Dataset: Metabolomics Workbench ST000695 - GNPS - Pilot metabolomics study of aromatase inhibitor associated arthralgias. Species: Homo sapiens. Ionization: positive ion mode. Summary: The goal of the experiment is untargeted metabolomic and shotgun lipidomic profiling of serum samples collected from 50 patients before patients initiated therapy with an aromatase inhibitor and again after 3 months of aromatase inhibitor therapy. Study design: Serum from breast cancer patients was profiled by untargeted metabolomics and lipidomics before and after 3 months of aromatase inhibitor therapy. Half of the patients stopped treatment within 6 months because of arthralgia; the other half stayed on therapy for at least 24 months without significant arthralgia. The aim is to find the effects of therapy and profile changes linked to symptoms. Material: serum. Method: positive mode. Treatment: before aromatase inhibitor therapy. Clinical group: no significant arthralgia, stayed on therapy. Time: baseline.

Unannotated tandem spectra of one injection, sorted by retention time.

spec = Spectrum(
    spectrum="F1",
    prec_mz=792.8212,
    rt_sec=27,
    ions={792.8285: 100, 596.8698: 55, 612.8463: 50, 334.8878: 46, 318.9176: 44, 316.9198: 42, 514.8600: 40, 498.8998: 32, 416.8940: 32, 694.8624: 32, 414.8929: 28, 496.9059: 27, 234.9167: 24, 732.7876: 20, 218.9440: 19, 332.8915: 18, 438.8553: 15, 536.8449: 14, 594.8553: 14, 398.9253: 13, 610.8444: 13, 594.8796: 13, 136.9399: 12, 300.9416: 10, 694.8177: 8, 220.9436: 8, 512.8713: 8, 138.9412: 8, 528.8536: 7, 400.9227: 7, 236.9146: 6, 512.8918: 6, 634.8245: 6, 612.8777: 6, 400.9422: 5, 454.8294: 5}
)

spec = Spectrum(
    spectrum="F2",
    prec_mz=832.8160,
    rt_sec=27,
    ions={832.8243: 100, 652.8297: 81, 636.8631: 63, 456.8770: 60, 570.8304: 57, 316.9216: 55, 292.8723: 54, 554.8473: 43, 734.8372: 41, 292.8877: 40, 554.8669: 36, 472.8585: 33, 332.8919: 28, 750.8176: 24, 734.7934: 23, 398.9317: 22, 300.9502: 17, 538.9021: 15, 480.9419: 14, 112.8969: 14, 398.9134: 13, 783.4635: 12, 178.8699: 12, 176.8748: 11, 276.8961: 11, 612.8503: 11, 514.8807: 10, 218.9349: 10, 136.9382: 8, 791.4774: 6, 634.7942: 5, 538.8170: 5, 374.8788: 4, 236.9188: 3, 234.9158: 3, 218.9464: 3}
)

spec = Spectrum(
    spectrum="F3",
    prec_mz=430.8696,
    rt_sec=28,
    ions={234.9169: 100, 136.9398: 76, 332.8942: 73, 430.8723: 7}
)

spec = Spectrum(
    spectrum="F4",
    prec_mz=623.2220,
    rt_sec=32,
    ions={623.2256: 100, 425.1400: 26, 325.0987: 14, 337.0942: 7, 426.1360: 5, 220.1773: 5, 219.1720: 4, 237.0806: 4, 376.9374: 4, 427.1335: 3, 525.0748: 3, 621.2331: 3, 427.1548: 2, 337.0796: 2, 409.1673: 2, 502.8645: 1, 388.1855: 1, 453.1518: 1, 443.0214: 1, 195.0382: 1, 103.0783: 1, 176.8683: 1}
)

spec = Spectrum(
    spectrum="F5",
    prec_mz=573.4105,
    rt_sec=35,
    ions={573.4075: 100, 513.1743: 59, 564.8931: 17, 453.1622: 16, 513.1915: 13, 425.1392: 7, 145.1226: 7, 89.0589: 4, 409.1824: 4, 371.2311: 4, 195.0327: 3, 159.0957: 3, 133.0794: 3, 491.1205: 3, 475.1728: 3, 203.1622: 3, 453.1873: 3, 379.1492: 2}
)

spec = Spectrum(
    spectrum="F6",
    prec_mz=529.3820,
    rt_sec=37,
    ions={529.3752: 100, 455.1798: 30, 416.2159: 20, 453.1682: 19, 512.3986: 15, 520.8688: 13, 115.0831: 9, 119.0843: 7, 469.1623: 6, 59.0514: 5, 115.1203: 3, 133.0862: 2, 437.1899: 1}
)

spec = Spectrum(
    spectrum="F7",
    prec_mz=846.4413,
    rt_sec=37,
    ions={415.2106: 100, 432.2372: 39, 846.4421: 15, 119.0857: 10, 281.1383: 7}
)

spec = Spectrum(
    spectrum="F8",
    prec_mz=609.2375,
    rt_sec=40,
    ions={195.0357: 100, 609.2385: 41, 116.9676: 8}
)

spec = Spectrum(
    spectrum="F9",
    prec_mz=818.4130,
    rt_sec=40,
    ions={415.2115: 100, 432.2385: 50, 387.1799: 23, 818.4094: 20, 404.2074: 12, 119.0860: 9, 281.1368: 6, 135.0798: 3}
)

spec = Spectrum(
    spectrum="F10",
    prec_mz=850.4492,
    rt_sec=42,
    ions={417.2167: 100, 850.4503: 82, 416.2171: 73, 418.2211: 73, 434.2426: 58, 435.2476: 50, 433.2461: 39, 415.2133: 34, 419.2219: 22, 432.2406: 19, 119.0858: 18, 436.2475: 15, 120.0895: 12, 437.1973: 9, 282.1433: 8, 283.1487: 5, 833.5831: 4, 453.1707: 4, 454.1769: 4, 281.1362: 4, 159.1400: 3, 135.0809: 3, 399.2081: 3, 436.1756: 3}
)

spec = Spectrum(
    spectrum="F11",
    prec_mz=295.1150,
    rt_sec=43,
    ions={133.0648: 100, 277.2231: 34, 237.0820: 32, 277.1085: 29, 195.0349: 21, 151.0784: 20, 116.9692: 18, 105.0776: 12}
)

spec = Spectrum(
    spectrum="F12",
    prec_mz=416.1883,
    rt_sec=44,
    ions={119.0861: 100, 120.0891: 55, 135.0802: 7, 136.0834: 4}
)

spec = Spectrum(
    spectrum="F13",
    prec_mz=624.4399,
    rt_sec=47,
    ions={624.4445: 100, 615.9227: 13, 133.0854: 4, 622.4389: 4, 89.0613: 3, 415.2201: 3, 432.2475: 3, 589.4351: 2, 159.1354: 2, 101.0958: 2, 415.2078: 2, 145.1192: 2, 177.1161: 2, 453.1548: 2, 191.1259: 2, 189.1536: 1, 131.1039: 1, 210.1596: 1, 293.7152: 1, 209.1527: 1, 571.4418: 1, 205.1471: 1, 437.3334: 1, 425.2929: 1, 147.1016: 1, 161.1218: 1, 607.4561: 1, 329.7420: 1, 210.1284: 1, 203.1648: 1, 561.4382: 1, 195.0406: 1, 115.1107: 1, 456.3224: 1, 423.2972: 1, 59.0514: 1}
)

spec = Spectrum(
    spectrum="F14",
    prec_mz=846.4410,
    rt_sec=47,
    ions={415.2121: 100, 432.2389: 33, 846.4449: 11, 119.0859: 9, 281.1384: 6}
)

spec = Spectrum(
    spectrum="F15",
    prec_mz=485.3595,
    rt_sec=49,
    ions={485.3525: 100, 476.8471: 45, 468.3823: 17, 467.3817: 15, 450.3533: 11, 159.1362: 10, 291.2317: 10, 414.3380: 9, 440.3076: 9, 432.3595: 9, 450.3774: 9, 468.3071: 8, 247.1893: 5, 297.2463: 5, 145.1202: 4, 89.0588: 4, 390.3461: 4, 203.1591: 4, 432.3312: 3, 235.1587: 3, 177.1085: 3, 249.1704: 3, 291.2643: 3, 274.2037: 3, 205.1404: 2, 449.3699: 2, 414.3668: 2, 101.0950: 2, 119.0850: 2, 59.0578: 2, 189.1452: 1}
)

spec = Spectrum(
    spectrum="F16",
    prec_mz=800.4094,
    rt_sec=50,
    ions={415.2115: 100, 369.1831: 48, 432.2362: 37, 386.2076: 27, 800.4099: 20, 313.1194: 11, 119.0855: 11, 281.1423: 6}
)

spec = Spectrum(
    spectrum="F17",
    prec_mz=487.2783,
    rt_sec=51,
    ions={487.2824: 100, 59.0628: 13, 73.0768: 2, 119.0841: 2, 59.0861: 1}
)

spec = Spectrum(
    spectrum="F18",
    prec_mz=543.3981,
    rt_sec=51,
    ions={437.1953: 100, 543.3987: 72, 487.1040: 34, 534.8801: 24, 526.1862: 10, 327.1991: 9, 159.1508: 7, 487.0838: 6, 133.0886: 4, 129.0983: 4, 83.0865: 4}
)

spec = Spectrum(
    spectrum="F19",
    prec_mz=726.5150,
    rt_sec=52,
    ions={726.5152: 100, 312.1613: 48, 415.2133: 39, 432.2280: 16, 438.1966: 9, 227.0667: 6, 454.1794: 5, 460.2799: 4, 119.0877: 3, 717.9923: 3, 89.0591: 3, 147.1019: 2, 135.0783: 2}
)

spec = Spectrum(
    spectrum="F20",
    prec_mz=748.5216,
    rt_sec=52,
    ions={748.5315: 100, 437.1938: 23, 454.1619: 8, 438.1951: 4, 333.1597: 3, 453.1649: 3, 417.2247: 3, 87.1019: 2, 145.1229: 2, 159.1383: 1, 59.0522: 1, 415.2198: 1}
)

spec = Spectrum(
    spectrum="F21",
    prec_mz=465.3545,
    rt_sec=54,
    ions={448.2048: 100, 465.3565: 42, 429.3336: 35, 447.3491: 33, 411.3294: 21, 354.1935: 19, 385.2874: 13, 59.0618: 12, 392.1552: 9, 345.2616: 7, 242.0654: 6, 166.0336: 5, 195.0406: 5, 448.1136: 5, 405.1500: 4, 298.1357: 4, 165.0344: 3}
)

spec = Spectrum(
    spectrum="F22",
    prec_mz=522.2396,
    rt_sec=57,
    ions={449.1487: 100, 393.0861: 36, 522.2390: 13, 337.0244: 9, 505.2130: 6, 260.9929: 6}
)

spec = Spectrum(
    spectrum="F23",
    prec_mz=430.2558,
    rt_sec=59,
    ions={251.1286: 100, 133.0647: 99, 430.2576: 78, 279.1239: 20, 413.1935: 19, 385.1974: 13, 413.2173: 7, 263.1258: 7, 119.0901: 6, 105.0704: 5, 385.2173: 5, 129.0529: 4, 395.2928: 4, 377.3027: 4}
)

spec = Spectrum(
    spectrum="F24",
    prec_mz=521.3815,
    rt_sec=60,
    ions={521.3857: 100, 504.2402: 72, 512.8702: 48, 423.1606: 27, 203.1510: 11, 347.2922: 9, 486.3631: 9, 159.1342: 8, 145.1234: 7, 303.1589: 7, 59.0638: 5, 133.0841: 5, 448.1605: 4, 165.0347: 4, 147.1186: 2}
)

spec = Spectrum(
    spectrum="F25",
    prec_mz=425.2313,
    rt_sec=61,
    ions={352.0902: 100, 408.1537: 72, 425.2320: 53, 231.2538: 46, 159.1117: 35, 119.0880: 33, 230.2484: 23, 187.1086: 17, 195.0381: 13, 407.3586: 12, 389.3574: 12, 177.1300: 8, 389.3393: 6}
)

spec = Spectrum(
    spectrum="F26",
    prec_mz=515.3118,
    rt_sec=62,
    ions={515.3131: 100, 59.0628: 11, 416.2213: 3, 100.1133: 2, 119.0837: 1, 513.6895: 1, 135.0799: 1, 498.3606: 1, 497.2962: 1, 101.1156: 1, 321.2418: 1}
)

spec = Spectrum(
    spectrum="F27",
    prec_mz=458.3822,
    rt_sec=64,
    ions={441.3609: 100, 405.3446: 72, 423.3382: 63, 458.3827: 54, 377.3385: 43, 395.3530: 22, 387.3188: 22, 119.0842: 21, 441.2288: 20, 387.3282: 16, 149.1285: 12, 237.2200: 10, 175.1431: 8, 413.1904: 6, 398.2242: 6, 167.1487: 6, 59.0619: 6, 161.1338: 6, 147.1089: 6, 279.2197: 5, 162.1359: 4, 123.1162: 4}
)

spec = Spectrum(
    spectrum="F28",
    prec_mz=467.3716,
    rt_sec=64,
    ions={413.3354: 100, 449.3517: 76, 403.3511: 53, 431.3565: 17, 431.3454: 9, 407.1622: 9, 175.1508: 9, 393.0757: 9, 315.0880: 8, 147.1178: 5}
)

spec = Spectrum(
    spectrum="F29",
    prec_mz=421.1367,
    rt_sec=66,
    ions={361.1775: 100, 59.0675: 51, 275.0048: 44, 301.0006: 23, 59.0583: 10}
)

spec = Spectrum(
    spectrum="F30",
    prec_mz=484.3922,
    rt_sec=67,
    ions={467.3731: 100, 431.3508: 83, 449.3621: 73, 403.3593: 41, 413.3436: 40, 389.3565: 18, 327.1997: 14, 421.3657: 11, 133.0843: 7, 395.3406: 6, 395.3273: 6, 405.3689: 5, 385.3481: 5, 163.1482: 5, 221.1462: 5, 301.2541: 4, 371.3369: 4, 327.2236: 3, 173.1348: 3, 291.2348: 3, 281.2502: 3, 275.2705: 3}
)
